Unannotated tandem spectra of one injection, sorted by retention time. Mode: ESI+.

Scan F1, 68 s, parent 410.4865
134.1333 100
135.1474 26
144.1301 27
162.0528 273
163.0989 55
190.0510 704
191.0275 71
283.1514 999
284.1387 275
285.2385 32
288.0436 36
288.3347 26
289.0381 244
289.8905 21
334.1213 41
335.7542 27
336.1894 88
347.0095 26
379.2367 38
383.1858 21
390.7012 27
391.2314 38
392.7098 20
393.1763 22
394.1329 27

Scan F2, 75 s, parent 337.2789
115.1223 51
143.0399 276
144.0698 71
189.0002 838
190.0819 99
193.0918 49
205.0915 999
206.0950 228
221.1246 135
224.0155 30
231.0376 228
231.2435 28
249.0345 260
249.9533 79
267.0258 934
268.0924 152
294.1401 29
303.2506 47
319.1036 32
321.3508 33

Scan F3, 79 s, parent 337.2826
115.0244 28
143.0508 251
144.0712 57
189.0214 715
190.0352 75
193.0787 23
202.9793 38
205.0886 999
206.0671 117
221.0462 115
222.0183 35
231.0719 366
237.0426 23
249.0399 239
250.0422 56
267.0408 756
267.9654 139
296.2253 25
300.9924 21
319.0261 28
320.0861 26
321.2386 41
335.1790 20

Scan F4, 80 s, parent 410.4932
134.1648 63
144.0510 22
162.0712 279
163.1295 54
190.0253 615
191.0399 84
283.1449 999
284.1812 198
285.1304 31
288.1928 31
288.8396 111
289.0942 270
290.0226 44
334.1125 26
336.1398 79
337.2068 23
365.0536 35
388.4605 42
391.2432 30
393.0396 31

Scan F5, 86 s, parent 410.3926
134.0785 39
162.0602 298
163.1077 43
190.0551 676
191.0642 64
212.0753 26
269.1840 21
282.0545 26
283.1379 999
284.1290 241
285.0793 34
289.0408 422
290.0104 57
318.9211 24
320.9689 21
335.0510 35
336.0634 75
337.0942 26
389.8516 24
391.1084 37
391.9175 43
393.0264 32
396.3031 30

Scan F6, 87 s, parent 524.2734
158.1027 29
320.9936 35
331.0251 127
332.0024 31
333.0386 36
347.9774 24
349.0237 247
350.0341 70
366.1092 157
367.0629 22
452.0092 20
454.0689 33
455.0995 22
461.1470 37
478.0269 26
488.0380 135
506.0411 999
507.0481 259
508.0156 57

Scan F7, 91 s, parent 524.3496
331.0282 131
332.0477 28
333.0138 41
348.0066 28
349.0038 298
350.0061 64
366.0381 160
367.1023 36
454.0520 61
459.9947 26
461.0961 24
470.0274 37
488.0608 161
489.0515 41
506.0646 999
507.0218 328
508.1270 78

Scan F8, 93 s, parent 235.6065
117.9665 261
135.0566 159
136.0841 97
137.9241 120
141.0325 234
146.9595 414
147.9905 128
148.9590 104
154.1192 98
160.1223 174
164.0647 135
165.0358 273
174.0217 101
176.0718 306
178.1468 422
187.9345 138
189.0155 399
189.9177 951
191.0135 999
192.0681 432
193.0628 442
193.9183 488
194.2486 150
201.9592 115
203.1779 280
203.9333 690
205.0248 200
207.0184 686
207.8471 357
208.9314 116
213.8590 281
215.9892 582
216.9585 566
217.9745 300
219.0551 423
220.0385 699

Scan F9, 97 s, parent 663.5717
332.0676 26
334.1658 71
399.1204 29
439.1782 21
469.0572 21
495.2274 135
496.2120 99
505.0941 21
529.0208 21
544.9312 31
551.2468 689
552.2542 300
553.2157 27
564.7410 22
597.8344 24
599.1380 60
600.0376 65
607.3209 999
608.2676 401
609.3330 66
615.8793 42
617.9877 23
618.8605 25
626.0947 22
627.0217 26
627.3786 22
627.8690 21
633.0148 32
643.9370 26
645.2444 26
646.1287 36
647.3525 23
648.9678 24
653.8313 44

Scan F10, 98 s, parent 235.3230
131.0916 62
135.9659 61
140.9848 146
143.1155 83
158.1687 63
159.0171 166
162.0842 107
163.0504 271
165.0605 120
171.1081 121
175.9916 110
188.1467 128
189.1254 273
189.9450 742
190.9636 305
191.2395 113
192.0112 181
193.0836 82
193.8024 132
194.0436 78
194.8656 144
204.0250 175
204.8651 102
207.0084 999
208.0524 90
208.8348 162
216.0044 108
217.0602 797
220.0724 246
220.9899 81

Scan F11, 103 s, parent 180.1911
120.0180 27
135.1719 39
147.0529 73
150.0219 303
153.1120 999
160.8516 395
163.0215 148

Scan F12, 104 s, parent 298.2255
153.0330 21
179.9971 486
181.0433 50
182.0852 28
187.0391 21
229.9187 27
257.9529 53
262.0013 23
275.9053 39
276.2357 20
280.0202 999
280.9962 77

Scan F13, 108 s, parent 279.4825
119.9643 36
121.1093 37
123.1588 27
136.0196 25
137.1470 46
148.0353 81
148.9637 42
149.1095 24
150.0319 65
151.1025 20
153.0439 150
153.9571 35
165.0841 38
166.2093 24
177.0492 31
180.0466 999
181.0448 44
182.0709 134
184.0775 30
201.0779 35
202.1461 22
204.9337 25
219.0276 208
230.0344 45
234.0140 30
234.9178 20
248.0476 59
249.0716 51
252.0771 60
252.2682 35
260.0232 25
261.1290 89
263.0145 31
263.2029 22
264.9517 36
277.0855 25

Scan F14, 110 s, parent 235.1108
121.1004 173
123.1155 140
129.8966 126
132.0183 148
144.0443 200
162.1019 128
164.9904 220
167.0219 145
173.0005 348
174.0899 175
176.0353 183
177.0108 268
180.9905 122
187.1153 207
187.9589 126
189.0768 371
189.8731 999
190.9956 601
192.0776 205
193.0452 455
203.8857 244
205.1156 172
205.9052 365
207.0164 878
207.2067 119
207.9901 193
215.1486 135
215.9259 176
217.0529 532
218.9535 166
220.0714 396
228.8969 231
232.9561 138

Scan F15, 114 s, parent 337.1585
115.0916 54
143.0851 177
189.0347 745
190.0522 95
203.1369 53
205.0773 999
206.0899 165
221.0328 160
221.2726 21
222.0219 22
231.0658 215
232.0941 63
234.0544 32
249.0285 306
250.0869 74
266.1043 22
267.0555 771
268.0373 83
273.3055 22
291.9968 53
316.0467 21
319.0904 75
320.0753 23

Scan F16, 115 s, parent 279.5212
109.1147 22
124.1011 21
148.0157 44
153.0016 104
168.0537 30
173.0732 36
180.0260 999
182.0698 134
201.0765 32
201.9865 27
219.0064 169
220.0675 38
222.1653 33
230.0837 49
231.1302 30
231.9853 20
236.0507 20
245.1332 26
247.8349 29
248.0835 24
249.0506 23
250.1127 38
252.1316 29
260.1611 30
262.1172 27
263.1528 41

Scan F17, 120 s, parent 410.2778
134.1437 50
162.0622 351
163.0827 58
190.0452 573
191.0369 90
199.0615 22
238.1158 22
268.9933 28
276.0523 20
283.1448 999
284.1635 254
285.2331 26
288.3478 42
288.9734 197
290.0873 30
325.0331 22
327.0847 21
334.1502 22
336.1003 80
337.1420 54
346.0722 21
347.1330 32
350.9745 36
355.3449 26
364.9198 44
365.8231 21
368.7437 21
389.0513 32
390.6546 31
392.0239 27
393.1644 33
396.0391 21
407.8766 21

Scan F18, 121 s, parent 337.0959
115.0756 60
143.0482 284
144.0216 35
189.0290 776
190.0031 44
193.0606 21
203.0561 58
204.0166 21
205.1012 999
206.1091 181
221.0584 102
221.9630 39
222.1652 25
231.0174 277
232.0257 47
234.0826 29
234.9079 39
249.0183 285
250.0350 66
258.0464 21
267.0106 858
268.0284 126
278.9852 23
280.0330 28
293.0943 24
303.3396 22
317.9677 30
319.0669 72
331.1846 26
332.2092 24

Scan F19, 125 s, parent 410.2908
134.1540 55
162.0629 311
163.1099 59
190.0401 624
190.9327 40
221.2110 21
250.9236 43
251.9618 247
254.0184 123
270.8656 21
283.1254 999
284.1102 169
285.0905 48
288.7922 138
289.0695 168
290.0745 59
298.1094 25
311.8887 26
319.0368 42
334.1494 51
336.1561 73
337.1170 21
342.3687 21
346.0755 77
347.0302 430
348.0966 43
364.8933 22
379.1482 35
380.0905 21
386.1114 25
388.9355 35
389.8481 33
390.9670 24
391.6610 23
393.9554 21

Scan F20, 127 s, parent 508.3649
315.0665 21
321.0984 30
330.1173 25
331.0383 317
332.0482 141
332.9868 47
347.0724 25
347.9933 39
349.0329 344
350.0365 262
351.0670 38
366.0806 46
371.0332 24
444.1276 59
446.0731 62
454.0668 38
462.0664 21
464.0591 59
472.0489 90
473.0373 42
474.0852 23
490.0699 999
491.0364 299
492.0899 43

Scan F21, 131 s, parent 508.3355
321.0588 20
330.0738 28
331.0219 282
331.9997 81
333.0344 41
347.9972 47
349.0247 257
350.0452 148
351.0511 34
366.0961 52
381.0475 36
381.9997 33
444.1521 43
445.1038 27
446.0500 64
454.0363 28
462.0776 44
462.9063 32
464.1288 51
472.0576 117
473.0529 37
489.3905 27
490.0546 999
491.0617 256
492.0327 62

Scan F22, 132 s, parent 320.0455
141.0840 44
155.9730 64
161.9815 165
190.0014 170
192.0245 52
205.0524 99
219.0465 84
233.0264 132
234.0260 62
243.0405 44
244.0222 115
248.0842 44
254.8970 55
257.1561 64
260.9646 50
266.8975 40
272.0100 45
274.0364 82
279.8008 118
282.8098 80
283.2289 58
288.8965 68
289.7891 96
290.0756 999
291.1013 81
294.7413 77
295.9647 112
296.8562 66
297.7925 60
298.2599 39
299.0609 100
299.8170 50
300.8942 102
301.0964 72
302.0078 118
303.0654 52

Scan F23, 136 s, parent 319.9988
119.8967 128
157.0278 80
158.9914 60
161.9549 253
185.0844 60
189.0843 58
189.9584 225
190.8044 66
191.1190 181
214.9282 94
221.0224 81
231.0052 107
233.0256 111
238.0841 69
257.1323 229
258.0475 61
262.0116 103
270.0033 149
272.0527 82
272.9966 72
274.0546 95
277.8034 124
283.2234 224
290.0588 999
291.0953 246
295.9131 187
296.3632 124
296.8454 92
297.2118 88
297.7913 365
298.9019 70
299.3140 79
300.0734 126
300.3500 117
301.0715 285
312.0220 91

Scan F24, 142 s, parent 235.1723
109.0792 76
122.1468 109
134.8982 136
135.9538 74
142.8963 135
143.9587 61
146.0843 58
153.9015 68
157.9666 122
161.9305 85
163.0260 86
165.8341 104
175.9145 203
177.1019 195
180.0845 103
187.9071 163
188.9415 225
189.9082 894
191.0069 388
203.8721 79
204.8074 77
205.0274 95
206.9588 999
207.0966 258
207.7729 71
210.0394 91
213.9348 92
216.1131 170
217.1719 566
218.1007 160
219.8371 103
220.0688 238
221.2075 127
232.8658 163

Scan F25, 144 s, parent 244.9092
120.0928 999
121.0847 56
123.0844 88
125.1470 98
131.0671 128
135.0002 311
144.1464 52
149.1473 84
155.0528 97
159.1470 49
161.1273 130
172.1468 80
172.9589 56
175.2090 252
181.0873 64
184.1947 147
186.0969 141
188.1156 68
188.9433 142
197.8648 74
205.8969 65
209.0529 77
215.1907 206
215.9905 51
217.0948 937
217.8338 116
218.1061 66
221.9477 218
223.0216 107
225.9281 122
227.0784 46
228.0844 192

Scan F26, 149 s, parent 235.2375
107.1102 136
122.1155 328
135.9533 247
141.0844 118
157.8341 133
163.1155 260
165.1353 525
171.0500 91
172.9736 231
174.1581 417
175.0753 248
175.8691 203
187.0528 96
187.9283 163
188.1819 283
189.0425 178
189.9091 999
190.9954 836
193.8861 249
195.9287 97
198.0845 114
203.8790 120
205.8651 250
206.1251 150
206.8870 470
207.0968 281
212.9905 291
215.8273 435
216.0937 272
217.0206 454
219.9837 902
221.1469 183

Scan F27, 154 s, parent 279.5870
120.0829 36
123.1024 30
145.1882 33
148.1133 36
149.0410 47
149.9842 25
153.0428 160
160.0505 26
168.0644 34
173.1781 24
174.1386 26
180.0325 999
182.0154 117
182.2054 23
187.1159 24
189.1283 31
201.0547 81
201.9709 41
203.0533 26
205.0397 25
215.2090 27
219.0002 199
220.0058 45
230.0776 52
231.2140 44
231.9757 22
232.9249 52
243.1597 32
245.2207 45
248.1281 30
252.1190 26
259.9871 68
260.9687 38
261.2137 49
261.9748 67
263.1223 31

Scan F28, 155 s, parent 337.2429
115.0346 41
143.0657 278
189.0342 796
190.0228 70
193.1058 27
203.1141 24
205.0543 999
206.0630 116
209.2113 21
221.0824 141
231.0560 219
231.9576 39
249.0455 261
249.9953 55
260.9911 21
267.0656 686
268.0466 125
273.0620 23
283.1780 21
303.2379 39
320.1715 35
321.2966 21

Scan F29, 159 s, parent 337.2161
115.0514 36
143.0595 283
144.0676 57
189.0277 842
190.0035 89
203.0661 67
205.0755 999
206.0712 179
221.0807 160
222.0712 30
224.9223 24
231.0462 228
232.0801 94
249.0245 296
250.0642 80
252.0231 28
265.2408 23
266.0259 20
267.0371 818
268.0514 186
274.0807 24
276.0524 27
279.0953 23
288.9313 21
289.9995 21
303.2157 21
319.0203 30
320.0822 38
321.3751 27

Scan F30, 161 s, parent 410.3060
134.0780 100
159.0744 27
162.0952 251
163.0442 22
190.0333 613
191.0044 54
199.0079 26
207.0988 23
251.9218 66
253.9919 51
283.1216 999
284.1881 202
288.0921 40
289.0723 201
289.9946 23
310.1244 24
315.8401 21
320.8911 22
334.1940 58
334.9073 22
336.0923 62
339.3656 26
346.1436 25
347.0633 112
349.0899 25
370.0605 31
379.2014 29
385.7724 20
387.2044 26
387.8932 31
390.7405 26
391.9742 69
394.0984 26

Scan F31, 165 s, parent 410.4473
119.1200 24
134.0796 100
162.0814 312
163.0528 22
190.0327 607
191.0163 128
217.0845 38
251.9998 73
252.9632 33
257.2578 26
276.9386 26
283.1396 999
284.1449 239
285.1685 37
289.0625 229
290.1353 40
318.9890 27
334.0773 28
336.1696 147
337.1575 60
338.0451 43
345.9764 27
347.0608 42
364.9922 42
367.0558 24
368.1225 23
369.7329 23
377.3684 33
383.2799 50
384.8048 24
387.2675 23
389.0970 21
389.8677 27
390.9156 27
391.9640 53
393.0588 56

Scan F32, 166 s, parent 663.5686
409.7417 27
445.1790 33
495.1424 125
496.2970 39
519.8372 29
543.0469 32
544.2053 25
551.2589 579
551.6571 26
552.2586 177
553.2433 55
577.3372 39
600.0240 30
601.2063 27
606.1130 32
606.8058 38
607.2799 999
607.7040 70
608.2856 420
608.7536 33
609.2948 38
616.1850 29
617.2870 30
619.1055 61
621.3293 26
628.9374 37
632.3346 81
634.1746 41
641.3367 45
644.1145 59
644.9441 64
645.3544 43
647.3005 29
652.7980 56
653.6691 41
658.2751 37

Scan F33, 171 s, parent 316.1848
102.1393 999
102.8653 33
109.1444 44
115.1115 42
123.0959 180
125.0221 35
128.0934 184
157.0532 48
168.1155 80
184.1496 216
185.0847 52
197.9590 31
219.8658 32
225.1781 68
231.1150 32
236.9903 35
252.8656 36
255.0651 138
256.2094 40
257.0730 64
258.2582 55
262.9592 43
263.1524 39
271.0601 43
272.9907 40
273.9895 38
275.7971 54
276.7096 31
286.0583 39
289.0843 67
294.2670 52
295.8664 65
298.1199 104
299.1243 64
302.1508 33

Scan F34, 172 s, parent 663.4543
333.2092 26
383.9275 27
408.9282 21
412.8970 24
431.7092 23
495.1485 161
496.1718 90
551.2480 652
552.2169 215
553.2654 29
558.8047 22
564.9261 24
588.0387 24
589.6782 34
600.3051 23
602.1644 31
607.2502 999
607.4287 126
608.3012 368
610.3030 34
610.9284 24
615.8389 23
616.2608 24
616.7968 72
617.0718 30
620.9309 33
625.8480 29
626.8608 47
627.9640 28
641.2717 25
641.8359 25
643.7294 41
644.9043 33
646.1238 32
647.4960 23
661.2575 37

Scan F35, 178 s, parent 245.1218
120.0475 539
135.0051 185
144.0689 115
144.9873 138
151.1468 61
160.9628 46
162.1470 86
169.0465 134
169.9943 124
170.9279 53
172.9896 236
180.2097 55
186.1650 245
203.1157 152
209.0404 111
214.1155 43
215.0636 81
215.9117 206
217.0280 999
217.9589 102
225.2766 48
225.7402 41
227.1441 67
228.1181 90
228.7369 70
229.0569 70

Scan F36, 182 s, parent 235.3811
132.8656 105
133.9900 128
140.9152 111
150.0220 50
157.9649 61
161.1260 66
164.9723 95
174.9598 89
175.9493 161
176.9507 62
187.9417 117
189.9523 999
191.0523 609
193.0927 58
193.9207 137
194.8978 113
199.1470 91
204.9282 92
205.9901 100
206.9492 660
208.0131 306
208.8378 250
211.8208 59
217.0641 269
217.7457 179
218.0459 242
219.0618 96
220.1193 151
223.2446 80
223.9592 59
224.9617 117
233.8345 101

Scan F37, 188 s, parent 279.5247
120.0984 31
149.0108 21
150.0896 47
151.0901 61
152.9944 143
160.2018 20
161.1765 31
161.9575 41
166.9279 24
168.1154 24
173.1799 37
178.0262 21
180.0417 999
182.0807 179
184.0841 28
198.0690 28
201.0160 92
207.1202 38
216.2219 25
217.9365 22
218.9644 148
219.9942 39
230.0566 45
236.1622 49
237.9254 27
245.1964 36
249.0457 42
250.0730 40
252.1280 65
261.2262 54
262.1757 24
263.2713 22

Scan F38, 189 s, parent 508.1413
193.0218 137
254.0869 152
329.0531 245
331.0284 611
334.1003 210
348.9529 367
350.1305 412
395.8079 142
405.7271 213
411.2050 146
417.8599 243
443.8900 179
445.0571 132
445.9286 182
447.2906 136
451.9376 194
454.0663 158
460.9610 139
462.9198 223
463.8661 140
465.6815 161
471.3332 131
472.1826 164
472.3690 131
474.1592 355
490.0438 999
490.3734 164
490.9328 751
492.0236 389
493.2946 167
496.9477 219
497.2811 236
498.7327 257
499.4515 299
499.7482 163
505.3981 149

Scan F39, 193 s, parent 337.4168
115.0778 37
143.0659 259
144.0588 26
189.0286 661
190.0297 80
193.0757 27
203.0883 44
205.0826 999
206.1364 144
210.9815 22
217.2094 20
218.9786 23
221.0963 109
231.0321 291
232.0429 27
249.0281 232
250.1044 76
252.0957 42
267.0898 871
268.0345 124
278.9373 29
291.1207 44
303.2948 32
318.2064 23
319.0593 88
321.1273 23
322.0543 82

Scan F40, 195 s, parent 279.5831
119.9903 20
128.1010 58
135.0559 31
139.0095 26
148.1361 46
150.0679 21
153.0166 50
160.1152 21
163.0532 27
174.9904 34
178.0885 50
180.0422 999
182.0788 100
189.2407 21
199.9595 36
200.9617 57
214.9286 26
219.0062 164
220.0070 130
223.0134 30
228.9741 22
229.9414 22
236.1349 23
238.0979 21
248.9421 20
260.9861 82
264.8838 22

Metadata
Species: Fungi
Instrument: amaZon X
Preparation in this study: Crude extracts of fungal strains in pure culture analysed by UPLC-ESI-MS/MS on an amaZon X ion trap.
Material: crude extract of pure fungal culture
Setting: root endosphere isolate
Method: UPLC-ESI-MS/MS, amaZon X
Title: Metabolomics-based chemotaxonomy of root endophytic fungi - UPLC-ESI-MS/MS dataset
